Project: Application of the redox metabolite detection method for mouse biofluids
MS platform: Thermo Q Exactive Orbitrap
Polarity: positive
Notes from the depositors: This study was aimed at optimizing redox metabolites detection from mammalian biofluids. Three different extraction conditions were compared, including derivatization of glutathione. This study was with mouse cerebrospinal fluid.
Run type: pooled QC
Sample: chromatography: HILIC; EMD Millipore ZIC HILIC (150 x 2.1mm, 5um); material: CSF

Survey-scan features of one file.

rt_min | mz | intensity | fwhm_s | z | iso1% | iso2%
3.95 | 150.112 | 1.6e5 | 21 | - | - | -
3.95 | 118.123 | 8.5e4 | 21 | - | - | -
3.98 | 475.952 | 4.8e4 | 40 | - | - | -
3.98 | 418.931 | 3.7e4 | 32 | - | - | -
4.00 | 814.932 | 2.0e6 | 35 | 1 | 33 | 22
4.00 | 420.955 | 4.2e5 | 32 | 1 | 17 | -
4.00 | 90.548 | 6.1e4 | 37 | - | - | -
4.00 | 90.546 | 4.8e4 | 35 | - | - | -
4.00 | 417.039 | 3.7e4 | 51 | - | - | -
4.02 | 130.159 | 9.4e5 | 10 | - | - | -
4.02 | 434.934 | 5.5e5 | 37 | 1 | 16 | 14
4.02 | 496.938 | 5.0e4 | 19 | - | - | -
4.02 | 422.337 | 3.5e4 | 169 | - | - | -
4.02 | 425.287 | 3.5e4 | 38 | - | - | -
4.02 | 370.431 | 3.4e4 | 94 | - | - | -
4.02 | 535.264 | 3.3e4 | 82 | - | - | -
4.05 | 343.113 | 3.8e4 | 21 | - | - | -
4.07 | 205.137 | 3.5e4 | 60 | - | - | -
4.12 | 836.913 | 3.0e5 | 21 | 1 | 34 | 22
4.12 | 852.886 | 4.7e4 | 19 | - | - | -
4.15 | 268.103 | 2.0e5 | 22 | 1 | 16 | -
4.15 | 630.048 | 4.7e4 | 18 | - | - | -
4.20 | 74.096 | 3.2e6 | 16 | - | - | -
4.20 | 180.086 | 1.5e5 | 31 | - | - | -
4.20 | 98.984 | 4.7e4 | 60 | - | - | -
4.20 | 172.060 | 4.4e4 | 24 | - | - | -
4.25 | 931.850 | 6.7e4 | 56 | - | - | -
4.27 | 440.943 | 2.8e5 | 75 | 1 | 18 | -
4.27 | 448.290 | 7.9e4 | 105 | - | - | -
4.27 | 858.895 | 6.3e4 | 18 | - | - | -
4.27 | 580.322 | 3.5e4 | 51 | - | - | -
4.30 | 130.159 | 9.4e5 | 21 | - | - | -
4.30 | 220.118 | 2.0e5 | 21 | 1 | 12 | -
4.30 | 431.383 | 4.5e4 | 116 | - | - | -
4.32 | 74.096 | 3.6e6 | 14 | - | - | -
4.32 | 932.859 | 4.4e4 | 59 | - | - | -
4.32 | 456.917 | 3.8e4 | 74 | - | - | -
4.35 | 114.091 | 5.4e5 | 42 | - | - | -
4.45 | 362.211 | 3.6e4 | 97 | - | - | -
4.45 | 334.113 | 3.5e4 | 20 | - | - | -
